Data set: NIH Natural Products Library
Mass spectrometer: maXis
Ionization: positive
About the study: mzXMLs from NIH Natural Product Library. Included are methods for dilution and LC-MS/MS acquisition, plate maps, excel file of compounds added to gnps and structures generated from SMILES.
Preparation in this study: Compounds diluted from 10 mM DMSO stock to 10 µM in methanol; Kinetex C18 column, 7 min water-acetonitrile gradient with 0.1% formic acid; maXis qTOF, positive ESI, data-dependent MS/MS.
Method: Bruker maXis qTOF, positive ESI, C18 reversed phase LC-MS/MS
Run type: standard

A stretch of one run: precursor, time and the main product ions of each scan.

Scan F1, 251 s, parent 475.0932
303.1109:1000
388.1651:708
272.0987:339
331.1098:294
288.0837:209
260.0880:195
360.1402:195
473.1453:188
389.1652:183
112.0228:172
321.1229:167
259.0826:146
139.0928:144
236.9181:141
367.0482:139
330.1251:129
183.0167:125
297.7358:122
276.7516:120
126.0977:118
145.0492:115
323.1184:115
203.2167:113
206.8817:113
349.1209:113
113.0637:111
147.0045:108
128.1152:104
391.1662:104
321.1787:101
314.0846:99
305.1102:96
228.9388:94
304.1168:94
272.1488:92
343.0533:92

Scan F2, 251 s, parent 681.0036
322.0655:1000
323.0691:327
382.1158:284
202.0516:271
143.0095:265
423.9191:158
176.0066:150
416.0675:147
362.9075:137
163.0425:134
287.3030:134
382.1708:129
228.7702:126
390.0431:126
196.0211:118
324.0708:118
236.7986:113
382.0074:113
458.0591:110
234.0381:107
202.1032:105
386.2005:105
144.8934:102
378.0267:102
417.0993:102
237.0069:99
175.1943:96
412.9839:96
215.1353:94
230.2597:94
437.8745:94
255.0286:91
339.0331:91
518.1158:91
204.0488:89
218.9961:89

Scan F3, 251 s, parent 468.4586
163.0375:1000
316.9730:333
296.0280:287
146.0336:281
277.0762:276
194.0164:270
161.0329:259
314.0423:259
337.8176:259
145.0276:253
232.0844:247
309.0645:247
398.0909:247
357.0381:236
343.0615:230
176.0017:224
311.1498:224
359.2467:224
332.0336:218
274.1751:213
338.0357:213
121.0295:207
135.0663:207
218.0086:207
404.1115:207
146.0601:201
172.0918:201
236.0580:201
373.0821:201
416.1081:195
212.0289:190
397.0591:190
303.0479:184
371.0513:172
397.1226:172
159.8178:167

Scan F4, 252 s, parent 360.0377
217.0853:1000
159.0796:677
205.0842:374
176.0836:209
112.0765:185
218.0882:185
204.0779:179
128.0694:162
286.1401:147
189.0896:141
131.0845:136
161.0941:125
175.0768:109
129.0705:104
98.0595:96
100.0764:90
206.0889:72
161.0585:71
105.0706:71
203.0699:69
287.1431:65
190.0917:60
117.0709:55
263.0899:55
146.0752:55
116.0603:54
149.0967:51
133.1000:48
121.0688:43
162.0650:43
141.0691:42
219.0933:42
272.1915:40
102.9661:39
115.8680:36
116.8470:36

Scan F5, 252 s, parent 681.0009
322.0695:1000
382.1165:559
202.0457:435
407.0959:409
462.0505:403
166.9250:370
340.0821:338
477.0800:318
143.0107:312
322.3640:299
217.0839:286
345.2805:279
220.0557:273
408.1286:273
266.7713:266
402.0678:266
633.9080:266
154.1673:253
283.0782:253
332.2948:253
346.9764:253
462.1917:253
136.0349:247
313.2000:247
323.0734:247
144.0156:240
158.0214:240
417.0953:234
197.1038:227
226.1108:227
438.0786:221
344.0354:214
373.0437:214
625.8063:214
319.0848:208
383.1247:208

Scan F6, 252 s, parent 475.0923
303.1117:1000
388.1631:995
349.1064:481
288.0844:413
333.1167:402
272.0941:370
283.0246:354
304.1183:349
321.1172:349
389.1643:328
240.0901:286
438.0786:265
343.0589:259
389.1985:259
286.1505:254
350.1217:254
160.0796:249
322.0639:249
372.8477:243
158.0189:238
398.0989:238
360.1309:233
247.0101:222
159.0413:217
288.0621:217
323.9812:217
331.0954:217
259.0875:212
271.0500:206
406.1688:206
441.1499:206
273.0887:201
338.8756:201
316.0913:196
412.0016:196
472.1264:196

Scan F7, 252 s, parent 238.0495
176.0081:1000
140.0288:934
149.0411:780
159.0757:703
213.0212:615
122.0192:593
102.0975:561
121.0268:549
131.0192:549
147.0093:549
158.0415:549
178.9817:549
179.9602:517
157.0322:494
204.0801:494
233.0465:494
124.0123:472
134.9414:472
143.0808:472
195.9153:450
104.9997:439
115.0575:439
175.0770:439
121.0645:406
148.0851:406
158.0640:385
188.0208:385
193.9978:374
132.9995:363
216.0061:352
116.8427:341
128.1033:319
222.0976:308

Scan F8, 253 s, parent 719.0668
360.1436:1000
286.1457:416
314.1410:325
361.1501:295
315.1367:247
360.9160:181
362.1459:178
653.2097:175
139.0646:169
568.1880:163
158.9635:151
361.1845:145
191.1036:135
217.0874:135
203.0578:130
437.9869:130
234.9127:126
288.1470:126
457.0884:126
114.0521:123
158.0690:120
583.1053:120
290.9987:117
405.1146:114
276.1891:111
364.0421:111
404.1151:111
473.9336:111
287.1310:108
637.9332:108
190.0979:102
474.1589:102
701.9734:102
288.1740:99
464.8956:99
572.0135:99

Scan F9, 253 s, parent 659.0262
163.0401:1000
387.0224:491
107.0490:483
122.0344:441
165.0453:432
404.0910:365
135.0414:356
158.0214:356
466.0592:356
571.1808:356
562.4244:339
143.9559:331
164.0448:331
347.0209:331
201.0407:322
374.8988:322
546.0444:322
300.0791:313
360.1366:313
112.0586:305
241.0501:305
285.8408:305
318.0263:305
392.1646:305
473.1540:305
292.9303:288
328.9148:280
649.2684:280
180.0697:254
653.3115:254
217.0780:246
436.0855:246
355.3268:237
398.0989:237
254.0284:229
414.1901:229

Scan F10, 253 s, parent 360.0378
217.0860:1000
159.0801:607
205.0868:267
131.0845:181
100.0761:173
112.0755:147
189.0904:146
286.1423:142
218.0881:130
176.0840:127
204.0795:125
149.0952:103
161.0954:100
128.0704:96
98.0605:72
129.0705:71
175.0779:68
162.0677:65
121.0646:61
161.0593:51
139.0643:49
133.1006:46
105.0704:45
157.0758:44
187.0754:44
116.0620:43
206.0899:38
115.0570:34
160.0809:33
156.0667:32
146.0707:32
130.0687:30

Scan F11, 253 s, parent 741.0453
382.1223:1000
328.1320:154
290.7917:124
360.1392:116
498.5789:116
383.1288:109
404.1218:109
490.2371:109
269.1235:106
415.2236:106
591.0767:101
352.1189:99
388.2528:99
640.3283:99
305.2034:96
262.0207:91
269.0746:91
286.1404:91
659.1083:91
285.0802:88
158.0139:86
361.1316:86
388.1038:86
605.0797:86
205.0850:83
370.9939:83
384.1460:81
549.1136:81
164.9228:78
341.9455:78
362.8394:73
434.0472:73
617.1732:73
167.0485:71
422.0036:71
534.0793:71

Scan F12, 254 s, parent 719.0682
360.1438:1000
286.1422:349
245.0826:296
361.1447:224
287.1397:204
405.0970:188
259.0203:181
173.1247:178
507.4752:178
503.1935:164
315.1331:158
206.0924:151
404.1058:148
612.9529:148
390.8965:145
496.0800:145
246.0882:141
278.3200:141
205.0850:138
247.0258:138
107.9632:135
117.0730:132
217.0907:132
243.8672:132
663.2997:132
342.9067:128
597.6417:125
679.1864:125
128.0676:122
204.0740:122
314.1332:122
436.0315:122
614.6639:122
466.0851:115
660.8314:115
203.0692:112

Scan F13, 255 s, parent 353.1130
248.1630:1000
222.1492:392
196.1305:369
294.1746:315
140.8753:235
140.9155:231
151.0986:231
160.0762:223
163.1486:208
197.1382:200
140.0686:196
166.0940:196
179.9254:196
178.1252:185
209.1349:185
217.0662:185
266.1767:185
118.1003:181
130.0732:177
150.0859:173
188.0808:173
208.1353:173
232.7913:173
291.1989:169
223.1487:161
137.0861:158
142.0708:158
103.9459:154
134.0573:154
248.9971:154
246.1693:150
104.9283:146
131.0717:146
144.0789:146
132.0737:142
293.1869:142

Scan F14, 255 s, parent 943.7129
404.1088:1000
405.1046:686
497.0421:627
622.0228:471
382.1200:461
753.1089:441
323.0734:392
403.1019:373
804.1902:373
445.2054:363
785.2657:363
786.2141:343
333.0751:333
524.2266:333
825.9006:333
864.1843:333
500.2598:323
837.1665:323
417.9695:314
521.0780:314
593.0377:314
685.9300:304
785.2266:304
398.0828:294
737.0774:274
772.2858:274
882.0000:274
777.0941:265
779.1982:265
453.1226:255
568.0502:255
670.2269:235
870.1594:225
489.1270:206
628.0285:206
891.2151:206

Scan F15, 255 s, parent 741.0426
382.1262:1000
383.1276:278
404.1000:117
343.0613:112
360.1411:97
564.4509:95
110.8546:91
134.0297:91
381.2685:89
620.6635:88
296.3567:84
407.0957:82
495.0784:82
664.6122:82
416.1120:80
501.9216:80
534.0605:80
153.0868:76
155.0606:76
304.9146:74
384.1614:74
490.0694:74
624.6464:74
179.0481:69
123.1472:67
218.0908:67
695.3761:65
275.8384:63
361.1427:63
385.7703:63
690.8542:63
738.3856:63
405.1064:61
457.0457:60
528.0020:60
529.1184:60

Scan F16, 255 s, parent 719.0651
360.1409:1000
217.0889:328
286.1420:191
314.1356:155
315.1440:154
361.1470:150
128.0721:100
404.1167:95
112.0797:82
205.0833:80
185.1662:79
674.5827:78
213.9837:65
343.1203:65
267.0476:64
287.1500:63
407.1123:61
717.3537:61
245.0806:59
236.8659:57
286.1806:57
359.7953:56
362.4450:56
398.0828:56
576.0568:56
159.0890:53
218.0870:53
118.9301:52
206.0951:52
100.0742:51
204.0715:51
342.1477:51
356.9040:49
362.1684:49
483.0977:49
325.1679:48

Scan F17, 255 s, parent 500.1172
174.1259:1000
282.1188:736
144.0704:331
288.1705:319
389.1590:319
256.1103:307
398.0937:301
158.0141:294
198.0577:294
318.1504:270
115.0767:264
293.0323:264
196.0289:258
239.0857:258
300.2720:258
390.1215:258
267.0931:245
372.2559:245
208.9104:239
252.0970:233
266.0468:233
138.0548:227
305.0641:227
368.0745:227
379.0101:227
257.1082:221
338.8681:215
172.1100:209
297.1041:209
359.2352:190
372.1606:184
342.1367:178
344.1707:178
373.1742:178
344.0684:153
423.1284:153

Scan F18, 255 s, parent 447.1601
445.2189:1000
190.0402:816
367.9790:554
263.0460:544
285.0505:515
280.8656:486
301.0105:476
324.1781:427
365.1098:418
218.0055:408
233.0798:398
226.0569:388
174.0870:379
190.0182:369
374.1437:369
261.0710:340
412.9716:340
254.8792:311
256.1039:311
445.3230:301
153.0301:291
148.0560:282
217.0896:282
361.0898:282
382.1317:262
398.1185:252
398.0868:243
146.0600:233
416.1080:233
131.9823:49
210.8567:49

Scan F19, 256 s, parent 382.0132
217.0853:1000
249.9024:420
167.0690:395
301.0485:352
161.0941:346
198.1193:346
299.0490:346
129.0673:321
133.0276:321
145.0635:321
247.0256:309
280.0657:309
180.0649:302
175.0755:290
131.0875:284
229.0172:284
277.0065:278
107.0366:271
114.9721:271
319.0492:271
147.1082:265
204.0758:265
216.0031:265
311.0655:265
173.0722:253
188.0999:247
205.1277:247
169.0350:241
261.1610:235
279.1871:235
308.0365:235
262.0463:228
265.0317:228
98.9765:222
159.0890:222
303.0513:222

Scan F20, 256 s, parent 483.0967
132.0812:1000
159.0906:628
187.0876:512
130.0649:459
121.0655:360
307.1430:179
117.0585:160
188.0824:156
236.1037:142
278.1280:115
320.1664:111
196.0160:107
142.0636:105
202.1085:105
250.1247:105
324.1638:101
187.0559:99
262.1280:99
133.0840:97
160.0991:97
466.2825:97
126.0887:95
318.1667:95
116.8900:93
354.1421:93
133.1027:91
154.0104:91
290.1064:91
119.0517:88
241.0129:88
387.0653:88
136.0060:86
294.0486:86
308.1447:86
170.0486:84
172.0806:84

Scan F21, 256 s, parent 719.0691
360.1414:1000
314.1379:363
361.1513:360
286.1434:183
217.0856:182
362.1515:160
287.1451:122
218.0847:120
128.0731:101
204.0794:97
232.1146:80
344.2346:72
159.0824:65
207.0648:65
405.1029:62
360.0903:59
249.0380:57
374.1322:56
487.5612:56
205.0844:55
359.9712:55
362.7406:55
270.2870:54
361.2373:54
129.0696:51
303.2730:51
365.9203:51
308.7390:50
590.6410:50
608.9384:49
666.1216:49
294.8921:47
445.2138:47
403.3337:46
100.0705:45
116.0686:45

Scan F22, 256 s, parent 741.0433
382.1255:1000
383.1333:374
404.1107:149
361.1517:74
384.1263:72
628.6122:70
350.0378:66
474.2020:66
217.0857:65
409.1503:64
416.1150:64
133.9790:62
561.9901:61
287.1882:60
275.0259:58
136.0372:57
534.0698:54
474.0850:53
138.0502:50
193.1311:50
382.0150:50
626.2741:50
110.0723:49
382.7078:49
405.1064:47
152.1623:46
293.0324:46
293.1584:46
360.1395:46
366.7583:46
378.0150:46
427.4504:45
434.1258:43
520.0881:43
532.0571:43
378.1582:42

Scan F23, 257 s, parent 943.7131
382.1171:1000
404.1104:607
779.2075:607
620.0687:477
701.3035:477
862.3862:448
504.6542:439
160.0356:430
602.0186:402
159.0965:365
382.1551:355
859.1396:355
233.0586:327
859.2038:318
612.1448:308
383.1206:299
785.2267:299
906.0471:299
744.1023:280
860.0324:271
738.1369:262
403.1379:252
546.0767:252
798.8262:252
803.8799:243
550.0698:234
855.1599:234
489.0742:224
879.1593:224
405.1210:215
549.1086:215
516.0202:206
573.1229:206
637.0033:187
407.7827:178
796.1452:178

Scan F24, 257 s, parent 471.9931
343.0533:1000
135.0824:750
180.0269:708
148.0609:694
403.7455:694
402.1235:680
132.0806:667
279.0508:639
139.9697:611
109.0702:583
310.1640:569
348.0374:569
242.9107:514
295.6753:514
98.1249:500
388.1624:486
231.0636:458
390.1490:458
257.0635:444
389.0737:444
159.1091:417
166.9738:403
249.0725:403
296.0416:389
325.1248:389
383.1128:389
347.2574:361
323.2184:305
462.2471:292
360.2356:264
239.0630:222
239.9697:194
182.9817:139

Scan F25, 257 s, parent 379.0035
217.0858:1000
369.0985:483
293.0362:414
198.0465:408
191.8581:333
186.0936:293
205.1106:293
319.2056:293
206.0751:276
187.0532:270
283.0456:270
177.0827:264
136.0302:259
172.0865:259
176.0831:259
217.0515:259
196.0271:253
275.9872:253
311.0409:253
360.1536:253
231.0273:247
116.0695:241
170.0543:241
197.0395:241
263.0137:241
336.0712:241
306.0800:236
328.0814:236
247.0184:230
152.0346:224
218.0761:218
370.1125:213
266.0273:207
122.9419:201
348.1193:201
236.0396:195

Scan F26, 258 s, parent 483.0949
132.0800:1000
187.0848:726
159.0900:604
121.0633:475
250.1190:407
130.0656:342
131.0688:331
133.0851:289
144.0800:270
318.0653:270
290.1234:259
170.0556:255
129.9280:224
160.0924:186
235.1080:186
248.1186:179
273.1413:179
188.0859:175
265.0447:175
284.0233:167
318.1718:163
347.1432:163
152.0470:160
248.2190:160
373.1590:160
283.1351:156
112.8966:152
128.1262:152
189.0812:152
161.0784:148
135.1658:145
435.1218:145
236.1069:141
293.0393:141
302.0128:141
407.1199:141

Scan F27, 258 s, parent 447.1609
445.2195:1000
324.1698:975
278.8747:878
128.0947:841
256.1040:805
190.0329:683
374.1194:597
295.7541:573
296.1513:561
296.1806:537
152.0445:524
399.0843:512
191.1723:500
113.1357:488
130.0437:463
213.1010:463
398.0988:463
445.3274:451
297.1214:439
313.2035:439
231.1151:415
138.0011:402
445.2686:390
321.1288:378
217.0839:354
402.1157:329
102.0915:305
371.0934:293
201.0069:280
445.1048:280
442.6937:256
380.8102:207
365.0757:171
301.0383:134
340.2564:61

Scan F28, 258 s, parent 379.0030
217.0862:1000
219.0354:624
147.0504:535
170.0587:515
131.0853:505
190.0869:485
295.1896:465
182.0380:456
251.7528:446
328.0815:446
197.8506:436
233.0587:436
286.1421:436
188.0236:426
218.0938:426
155.1251:406
176.0833:406
187.0723:406
189.0949:396
297.0557:396
114.9700:376
361.1542:376
328.9364:366
203.0732:356
279.0575:356
302.0371:356
159.0757:346
196.0267:346
205.0809:346
282.9610:337
296.1958:337
321.1466:327
336.0895:327
275.0190:317
330.0998:307
360.1375:307

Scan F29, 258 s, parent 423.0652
288.1708:1000
289.1728:381
222.1525:333
217.0949:302
233.0769:198
160.0897:190
175.0890:190
365.2012:187
185.9253:179
218.0988:179
145.0132:175
235.1141:167
146.0649:163
189.0921:163
190.0979:163
133.9791:159
338.1212:159
147.0555:151
285.0304:143
191.1228:139
160.0645:135
116.9718:127
133.0706:127
338.0554:123
253.1347:119
295.1076:119
233.1255:115
356.1375:115
164.0269:111
291.2058:99
416.1366:87
310.0940:71
296.0211:52
287.9477:32

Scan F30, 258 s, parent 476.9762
474.2183:1000
324.1185:740
160.0771:635
386.9714:529
324.1675:481
125.9011:461
171.1011:461
241.0563:461
417.2664:461
137.9146:452
360.1312:452
193.0592:423
197.1317:414
314.0811:414
124.0101:394
296.0725:394
239.0549:385
285.0405:385
382.1280:385
251.0743:375
240.0585:346
390.1453:346
228.1024:336
146.0529:327
286.0427:317
204.9111:308
211.0880:298
345.7985:298
212.0810:289
232.0480:289
156.0461:279
217.0927:279
323.0993:279
326.8822:279
391.1562:260
423.1736:260

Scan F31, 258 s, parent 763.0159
404.1063:1000
233.0131:368
227.1325:344
134.9992:336
644.3383:320
720.0912:312
599.2092:296
398.0750:288
405.1074:288
577.1945:288
538.0743:264
285.0943:256
382.1163:256
398.8418:256
256.8244:248
450.9098:248
516.1515:248
741.7102:248
686.0137:240
197.1234:232
604.1547:232
423.1736:224
458.0506:224
158.0106:216
262.7428:216
378.9172:216
421.0146:216
607.8929:216
502.9256:208
685.3309:160
408.2210:136
509.0365:128
273.0360:112
651.7811:40

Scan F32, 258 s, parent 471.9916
239.0542:1000
323.1110:684
288.0896:288
311.8591:265
322.9789:242
324.1082:228
390.1649:228
121.9421:223
192.8930:219
291.9705:219
156.0809:214
209.9734:209
124.0677:205
136.0883:186
188.0863:186
261.0068:186
185.0227:181
132.0852:172
323.2400:167
251.0522:163
159.0890:158
317.0261:158
453.2796:158
183.0650:153
344.1092:149
390.1382:149
95.8630:140
285.1884:140
318.0262:140
143.0594:135
343.0541:135
343.1721:135
371.0590:130
275.0227:126
242.9217:121
390.8217:121

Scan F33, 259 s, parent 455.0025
189.1022:1000
190.1072:402
173.0828:377
191.1152:372
146.0593:347
218.0408:317
153.0449:292
219.0765:281
140.1416:271
144.0796:266
148.0575:266
409.2277:261
175.0494:251
188.0699:246
189.0702:241
232.1207:241
244.9159:241
324.1725:241
174.0843:236
240.1144:226
175.0836:221
187.0858:221
123.0610:216
241.1211:216
147.0651:211
256.1118:211
159.0664:206
128.0631:201
145.0372:201
190.0704:201
307.9073:201
368.8767:201
160.0732:196
104.0514:191
203.1230:191
224.9092:191

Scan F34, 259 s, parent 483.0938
132.0795:1000
159.0923:615
121.0667:574
187.0875:392
130.0800:385
480.1320:385
134.9992:372
250.1325:344
117.0600:331
188.0890:311
251.1278:311
95.0269:304
130.0641:304
187.9552:291
481.2687:291
144.0800:277
120.9506:270
160.0720:270
220.8771:270
129.8735:263
244.9965:257
155.0185:250
186.0447:243
232.0544:243
318.1681:243
122.0629:236
196.0266:230
115.0510:223
151.9782:223
163.0596:209
436.0853:189
160.0972:182
275.0259:182
361.8958:182
279.1438:176
156.8850:162

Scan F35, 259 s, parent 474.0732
239.0573:1000
323.1115:644
390.1544:585
240.0575:260
324.1152:214
135.0818:192
130.0754:135
288.9921:123
184.0547:120
282.1011:120
103.0044:118
125.9234:115
321.1179:115
235.0713:111
278.0675:111
174.1710:108
264.0920:108
211.0590:106
213.0763:106
262.0785:103
268.1317:103
388.3192:103
393.2016:103
257.0603:101
323.2256:101
215.0476:98
391.1594:98
428.8917:98
343.0613:96
406.0964:96
214.9251:93
295.0391:93
157.0347:91
172.0969:91
306.0939:91
307.1255:91

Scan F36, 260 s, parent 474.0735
239.0568:1000
240.0569:583
323.1140:568
390.1499:278
324.1114:211
305.0939:141
211.0859:130
184.0467:127
211.0632:127
181.0860:125
135.0853:117
321.8207:115
193.7955:106
251.0649:106
154.8922:101
207.7816:101
268.1743:101
325.1106:101
320.9826:98
351.2791:98
185.8792:96
284.1003:96
303.0722:96
391.1577:96
412.1027:96
388.1704:94
193.0150:91
265.0739:91
289.0667:91
441.1290:91
133.0867:89
393.2492:89
278.0710:86
185.1473:84
251.0396:84
392.1528:82

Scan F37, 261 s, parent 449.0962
256.1105:1000
324.1702:924
240.1138:344
174.0949:313
218.0280:283
257.1056:278
251.9865:273
325.1501:273
159.9512:242
199.0169:232
242.0895:232
154.9888:227
178.0855:222
102.0975:212
338.8866:212
185.1067:207
294.7214:202
302.9683:197
225.0437:192
262.9396:192
239.0858:187
190.0293:182
258.9915:182
171.0881:177
296.1698:177
322.0568:177
197.0759:172
208.9393:172
238.0928:172
268.1123:172
192.9486:167
213.1432:167
282.1113:162
212.9718:157
254.1240:157
447.2902:136

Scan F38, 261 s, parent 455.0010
189.1000:1000
173.0796:536
190.1106:320
146.0621:269
409.2211:200
122.0762:184
160.0771:165
232.9341:141
237.0313:141
133.0539:136
452.8517:133
256.1168:131
170.0977:128
309.1415:120
172.0682:117
301.3734:117
353.8988:117
329.8720:115
302.8921:112
111.9323:109
130.0664:107
188.8377:107
187.0669:104
191.1127:104
436.4347:104
108.0417:101
134.0620:101
148.0634:101
280.9158:101
161.0834:99
232.1178:99
123.0633:96
159.0666:96
203.1146:96
167.1463:93
286.8984:93

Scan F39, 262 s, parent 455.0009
189.1010:1000
147.0626:329
173.0887:325
191.1155:262
232.1226:235
157.8614:198
240.1179:191
100.0765:188
146.0612:174
222.0650:174
150.1120:168
159.0715:161
111.0685:158
134.0625:158
190.1104:158
132.0761:154
174.0897:154
321.7604:154
132.0418:151
133.0503:151
161.0798:151
188.1028:151
377.4122:151
136.0721:148
182.9737:144
192.1147:144
165.1888:141
191.0788:138
156.9575:134
172.0735:134
213.0968:131
221.0785:131
162.1026:128
186.9581:124
251.1217:121
254.0190:121

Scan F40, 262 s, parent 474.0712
323.1120:1000
239.0560:971
390.1501:529
239.8959:405
390.1768:390
240.0555:368
261.1098:353
135.0771:316
141.0573:316
225.2229:316
241.0564:309
256.1169:309
211.0800:302
258.9402:302
391.1594:294
457.2971:294
324.1175:279
324.1783:257
277.0796:243
303.1138:243
338.1799:243
301.8573:235
305.1026:213
246.1819:191
222.9705:184
405.7879:169
307.2443:154
461.2552:140
470.9574:110
240.1117:74
471.7697:66
459.7860:37
